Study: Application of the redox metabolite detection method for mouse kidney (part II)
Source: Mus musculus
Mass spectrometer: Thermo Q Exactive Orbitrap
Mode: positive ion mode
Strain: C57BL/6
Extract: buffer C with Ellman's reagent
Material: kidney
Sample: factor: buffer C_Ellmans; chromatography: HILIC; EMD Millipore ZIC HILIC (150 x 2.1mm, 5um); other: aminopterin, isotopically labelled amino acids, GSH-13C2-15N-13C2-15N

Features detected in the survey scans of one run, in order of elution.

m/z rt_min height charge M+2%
525.044 9.28 2.0e5 - -
210.061 9.30 3.6e5 - -
100.112 9.30 3.1e5 - -
73.902 9.30 2.8e5 - -
604.572 9.30 1.9e5 - -
447.347 9.30 1.6e5 - -
232.118 9.30 1.6e5 - -
171.100 9.30 1.4e5 - -
177.123 9.30 1.4e5 - -
277.139 9.32 4.6e5 - -
209.077 9.32 4.2e5 - -
656.090 9.32 3.6e5 - -
298.039 9.32 3.4e5 - -
131.047 9.32 3.0e5 - -
862.628 9.32 2.7e5 - -
800.122 9.32 2.4e5 2 -
737.614 9.32 2.3e5 - -
531.075 9.32 2.2e5 - -
130.056 9.32 2.0e5 - -
336.119 9.32 2.0e5 - -
147.125 9.32 2.0e5 - -
87.055 9.32 1.9e5 - -
488.395 9.32 1.9e5 - -
560.079 9.32 1.7e5 - -
403.232 9.32 1.6e5 - -
262.148 9.32 1.2e5 - -
256.013 9.32 1.1e5 - -
130.090 9.32 1.1e5 - -
291.155 9.35 3.1e5 - -
263.087 9.35 2.9e5 - -
301.114 9.35 1.4e5 - -
172.060 9.35 1.4e5 - -
245.007 9.35 1.3e5 - -
120.056 9.35 1.3e5 - -
724.083 9.35 1.2e5 - -
113.060 9.35 1.1e5 - -
748.603 9.35 1.0e5 - -
811.112 9.37 3.8e5 - -
936.127 9.37 2.4e5 - -
173.092 9.37 1.7e5 - -
116.034 9.37 1.2e5 - -
342.140 9.40 3.8e5 - -
267.097 9.40 3.7e5 1 -
460.194 9.40 1.3e5 - -
361.145 9.40 1.1e5 - -
768.091 9.40 9.7e4 - -
141.139 9.40 7.9e4 - -
315.076 9.40 7.0e4 - -
123.117 9.40 6.8e4 - -
169.058 9.42 6.5e5 - -
191.066 9.42 3.4e5 - -
230.113 9.42 3.4e5 - -
537.042 9.42 2.3e5 - -
204.044 9.42 2.1e5 - -
186.087 9.42 2.0e5 - -
276.155 9.42 1.8e5 - -
272.172 9.42 1.7e5 - -
480.084 9.42 1.3e5 - -
242.113 9.42 1.0e5 - -
337.143 9.42 1.0e5 - -
264.127 9.42 9.8e4 - -
212.053 9.42 9.7e4 - -
359.061 9.42 8.8e4 - -
157.122 9.42 8.4e4 - -
244.165 9.42 8.2e4 - -
195.032 9.42 7.2e4 - -
684.203 9.42 6.5e4 - -
155.043 9.45 4.9e5 - -
169.986 9.45 3.6e5 - -
185.032 9.45 1.3e5 - -
172.116 9.45 1.2e5 - -
209.154 9.45 1.1e5 - -
302.995 9.45 8.0e4 - -
208.191 9.45 7.4e4 - -
386.113 9.45 5.3e4 - -
360.141 9.47 6.6e5 - -
326.108 9.47 5.6e5 1 -
348.090 9.47 3.7e5 - -
255.095 9.47 2.7e5 - -
502.065 9.47 1.5e5 - -
271.069 9.47 9.3e4 - -
329.193 9.47 8.3e4 - -
163.071 9.47 7.3e4 - -
269.113 9.50 5.6e5 1 -
232.043 9.50 5.5e5 - -
365.105 9.50 4.0e5 1 -
237.108 9.50 3.9e5 - -
214.032 9.50 3.6e5 - -
221.003 9.50 3.1e5 - -
290.087 9.50 1.9e5 - -
308.098 9.50 1.7e5 - -
382.077 9.50 1.3e5 - -
278.124 9.50 1.2e5 - -
291.095 9.50 1.0e5 - -
230.006 9.50 9.3e4 - -
356.156 9.50 8.9e4 - -
473.120 9.50 8.5e4 - -
226.116 9.50 7.5e4 - -
260.074 9.50 6.8e4 - -
139.050 9.50 6.8e4 - -
231.134 9.50 6.4e4 - -
267.109 9.50 6.2e4 - -
364.064 9.50 6.1e4 - -
182.190 9.50 4.9e4 - -
180.087 9.52 5.2e5 - -
106.050 9.52 4.2e5 - -
384.115 9.52 3.4e5 1 -
204.134 9.52 1.9e5 - -
464.374 9.52 9.9e4 - -
436.342 9.52 9.7e4 - -
255.008 9.52 8.8e4 - -
213.048 9.52 8.1e4 - -
374.063 9.52 6.3e4 - -
115.095 9.52 5.7e4 - -
130.159 9.55 4.2e5 - -
146.165 9.55 3.0e5 - -
377.050 9.55 2.2e5 - -
241.079 9.55 9.2e4 - -
286.176 9.55 6.8e4 - -
137.046 9.55 6.7e4 - -
226.084 9.55 5.5e4 - -
125.096 9.55 5.2e4 - -
102.091 9.55 5.1e4 - -
170.092 9.57 2.4e5 - -
285.105 9.57 1.8e5 - -
372.151 9.57 1.6e5 - -
228.098 9.57 1.4e5 - -
236.998 9.57 8.6e4 - -
247.165 9.57 7.6e4 - -
226.097 9.57 7.4e4 - -
164.128 9.57 6.9e4 - -
290.135 9.57 6.6e4 - -
87.044 9.59 2.7e5 - -
250.051 9.59 1.7e5 - -
249.096 9.59 1.2e5 - -
273.156 9.59 1.2e5 - -
110.071 9.59 1.1e5 - -
228.111 9.59 8.6e4 - -
338.182 9.59 8.4e4 - -
198.089 9.59 6.4e4 - -
192.024 9.62 6.5e5 - -
175.071 9.62 6.1e5 - -
363.169 9.62 4.4e5 - -
361.101 9.62 3.9e5 - -
275.160 9.62 2.7e5 - -
326.171 9.62 2.5e5 - -
118.086 9.62 2.4e5 - -
194.058 9.62 2.4e5 - -
157.080 9.62 2.2e5 - -
301.150 9.62 2.1e5 - -
168.044 9.62 2.1e5 - -
263.073 9.62 1.8e5 - -
339.065 9.62 1.4e5 - -
361.059 9.62 1.4e5 - -
72.081 9.62 1.4e5 - -
297.144 9.62 1.4e5 - -
100.076 9.62 1.2e5 - -
458.213 9.62 1.2e5 - -
285.090 9.62 1.1e5 - -
763.230 9.62 1.0e5 - -
210.087 9.62 8.9e4 - -
267.082 9.62 8.3e4 - -
333.166 9.62 7.7e4 - -
310.176 9.62 7.3e4 - -
85.028 9.62 6.9e4 - -
177.091 9.62 6.5e4 - -
303.155 9.62 5.7e4 - -
371.042 9.64 5.0e5 - -
616.177 9.64 3.9e5 - -
288.105 9.64 3.1e5 - -
337.089 9.64 3.0e5 - -
317.083 9.64 3.0e5 - -
86.060 9.64 2.9e5 - -
186.016 9.64 2.6e5 - -
226.038 9.64 2.4e5 - -
314.182 9.64 2.3e5 - -
379.238 9.64 2.2e5 - -
152.049 9.64 1.9e5 - -
480.114 9.64 1.7e5 - -
407.080 9.64 1.4e5 - -
735.573 9.64 1.3e5 - -
304.079 9.64 1.3e5 - -
289.176 9.64 1.3e5 - -
131.047 9.64 1.2e5 - -
408.163 9.64 1.2e5 - -
355.043 9.64 1.1e5 - -
339.077 9.64 1.1e5 - -
429.062 9.64 1.0e5 - -
192.138 9.64 9.8e4 - -
758.570 9.64 8.6e4 - -
101.060 9.64 8.5e4 - -
295.113 9.64 7.9e4 - -
518.087 9.64 7.4e4 - -
392.288 9.64 7.2e4 - -
570.124 9.67 3.5e5 - -
266.123 9.67 3.4e5 - -
439.142 9.67 3.3e5 - -
234.077 9.67 2.3e5 - -
118.056 9.67 2.2e5 - -
261.155 9.67 1.8e5 - -
401.063 9.67 1.6e5 - -
592.106 9.67 1.5e5 - -
471.104 9.67 1.2e5 - -
117.091 9.67 1.0e5 - -
807.572 9.67 9.3e4 - -
611.184 9.67 9.0e4 - -
166.107 9.67 6.6e4 - -
260.027 9.69 6.1e5 - -
347.085 9.69 5.3e5 - -
288.119 9.69 3.3e5 - -
475.083 9.69 2.7e5 - -
562.095 9.69 2.6e5 - -
347.156 9.69 2.0e5 - -
568.185 9.69 1.9e5 - -
629.136 9.69 1.7e5 - -
227.034 9.69 1.6e5 - -
242.059 9.69 1.5e5 - -
113.000 9.69 1.5e5 - -
546.167 9.69 1.1e5 - -
385.085 9.69 1.1e5 - -
161.128 9.69 1.0e5 - -
183.078 9.69 1.0e5 - -
226.180 9.69 9.5e4 - -
178.123 9.69 8.7e4 - -
399.347 9.69 8.2e4 - -
185.165 9.69 6.5e4 - -
149.058 9.72 6.8e5 - -
333.116 9.72 2.8e5 - -
548.142 9.72 2.6e5 - -
216.073 9.72 1.4e5 - -
211.056 9.72 1.4e5 - -
427.151 9.72 1.4e5 - -
200.184 9.72 1.1e5 - -
144.138 9.72 1.0e5 - -
149.117 9.72 9.1e4 - -
222.079 9.74 5.5e5 - -
119.058 9.74 5.4e5 - -
329.149 9.74 4.4e5 - -
148.069 9.74 3.4e5 - -
184.181 9.74 2.9e5 - -
734.569 9.74 2.7e5 - -
320.037 9.74 2.7e5 - -
131.034 9.74 2.2e5 - -
346.197 9.74 1.8e5 - -
89.107 9.74 1.7e5 - -
130.061 9.74 1.6e5 - -
220.081 9.74 1.4e5 - -
255.134 9.74 1.4e5 - -
110.057 9.74 1.3e5 - -
158.045 9.74 1.2e5 - -
90.091 9.74 1.1e5 - -
359.193 9.74 1.0e5 - -
196.133 9.74 7.8e4 - -
167.107 9.74 7.4e4 - -
101.035 9.77 3.7e5 - -
116.107 9.77 3.6e5 - -
184.058 9.77 3.2e5 - -
176.055 9.77 2.6e5 - -
262.103 9.77 2.3e5 - -
668.156 9.77 2.3e5 - -
239.048 9.77 2.2e5 - -
311.160 9.77 2.2e5 - -
353.108 9.77 2.2e5 - -
395.161 9.77 2.2e5 - -
249.108 9.77 2.1e5 - -
128.107 9.77 1.7e5 - -
549.033 9.77 1.4e5 - -
543.026 9.77 1.3e5 - -
806.569 9.77 1.3e5 - -
646.175 9.77 1.2e5 - -
252.159 9.77 1.0e5 - -
172.072 9.77 9.6e4 - -
213.160 9.77 9.2e4 - -
421.111 9.79 6.6e5 - -
222.029 9.79 3.3e5 - -
423.075 9.79 2.9e5 - -
742.108 9.79 2.8e5 - -
184.090 9.79 2.2e5 - -
690.137 9.79 2.0e5 - -
775.134 9.79 1.9e5 - -
516.153 9.79 1.9e5 - -
241.154 9.79 1.0e5 - -
284.085 9.79 9.6e4 - -
118.027 9.79 9.6e4 - -
135.080 9.79 8.9e4 - -
183.149 9.79 8.4e4 - -
131.118 9.79 7.1e4 - -
91.769 9.79 6.6e4 - -
306.075 9.82 5.2e5 - -
263.054 9.82 4.3e5 - -
156.042 9.82 2.0e5 - -
294.040 9.82 1.8e5 - -
483.054 9.82 1.7e5 - -
443.093 9.82 1.4e5 - -
407.115 9.82 1.3e5 - -
159.149 9.82 1.2e5 - -
202.071 9.82 1.1e5 - -
141.139 9.82 1.1e5 - -
128.071 9.82 6.4e4 - -
720.126 9.84 6.4e5 1 -
710.117 9.84 4.1e5 - -
285.119 9.84 4.1e5 - -
194.085 9.84 3.4e5 - -
113.071 9.84 2.0e5 - -
417.187 9.84 1.8e5 - -
116.071 9.84 1.6e5 - -
252.108 9.84 1.5e5 - -
217.061 9.84 1.2e5 - -
441.177 9.84 1.2e5 - -
207.159 9.84 1.1e5 - -
328.057 9.84 1.0e5 - -
178.009 9.84 9.5e4 - -
127.075 9.84 7.5e4 - -
113.107 9.86 6.8e5 - -
427.107 9.86 4.9e5 - -
389.239 9.86 4.4e5 - -
263.050 9.86 4.2e5 - -
582.062 9.86 2.8e5 - -
339.108 9.86 2.6e5 - -
86.096 9.86 1.7e5 - -
200.164 9.86 1.7e5 - -
71.073 9.86 1.1e5 - -
463.147 9.86 9.9e4 - -
376.027 9.86 9.0e4 - -
167.154 9.86 8.7e4 - -
184.346 9.86 8.4e4 - -
304.175 9.86 7.3e4 - -
298.096 9.89 6.5e5 1 -
340.028 9.89 4.2e5 - -
230.991 9.89 4.1e5 - -
531.137 9.89 3.6e5 - -
74.024 9.89 2.7e5 - -
187.001 9.89 2.2e5 - -
264.055 9.89 2.1e5 - -
232.986 9.89 1.9e5 - -
198.085 9.89 1.6e5 - -
211.200 9.89 1.3e5 - -
987.076 9.89 1.3e5 - -
432.041 9.89 1.3e5 - -
306.129 9.89 1.2e5 - -
296.160 9.89 1.2e5 - -
188.997 9.89 1.0e5 - -
156.150 9.89 1.0e5 - -
80.973 9.89 8.0e4 - -
177.100 9.89 6.8e4 - -
259.140 9.91 5.9e5 - -
271.103 9.91 5.3e5 - -
264.047 9.91 4.2e5 - -
499.240 9.91 4.1e5 1 -
184.086 9.91 4.1e5 - -
144.065 9.91 3.9e5 - -
598.001 9.91 3.8e5 - -
391.284 9.91 3.2e5 - -
345.106 9.91 2.8e5 - -
321.092 9.91 2.7e5 - -
139.055 9.91 2.4e5 - -
410.059 9.91 2.0e5 - -
353.121 9.91 1.4e5 - -
169.134 9.91 8.3e4 - -
342.140 9.91 8.0e4 - -
164.092 9.91 6.1e4 - -
643.093 9.94 1.4e5 - -
400.051 9.94 1.2e5 - -
381.186 9.94 8.8e4 - -
436.074 9.94 8.4e4 - -
292.114 9.96 4.2e5 - -
328.125 9.96 3.1e5 - -
190.047 9.96 2.6e5 - -
611.102 9.96 2.4e5 - -
450.006 9.96 1.7e5 - -
356.087 9.96 1.6e5 - -
113.060 9.96 1.1e5 - -
314.096 9.96 1.1e5 - -
320.074 9.96 1.1e5 - -
248.124 9.96 9.8e4 - -
477.081 9.96 9.4e4 - -
321.165 9.96 8.6e4 - -
200.184 9.96 7.5e4 - -
70.065 9.96 6.9e4 - -
115.075 9.96 5.4e4 - -
210.196 9.99 6.0e5 - -
218.150 9.99 5.3e5 - -
182.165 9.99 5.2e5 1 -
250.999 9.99 3.0e5 - -
345.035 9.99 2.7e5 - -
216.985 9.99 2.3e5 - -
157.134 9.99 2.1e5 - -
622.034 9.99 2.0e5 - -
367.016 9.99 2.0e5 - -
315.129 9.99 1.5e5 - -
388.998 9.99 1.5e5 - -
491.032 9.99 1.3e5 - -
407.269 9.99 1.1e5 - -
416.054 9.99 9.7e4 - -
225.072 9.99 6.6e4 - -
218.079 10.01 2.4e5 - -
272.980 10.01 1.4e5 - -
504.180 10.01 9.0e4 - -
275.052 10.05 6.4e5 - -
178.071 10.05 6.2e5 - -
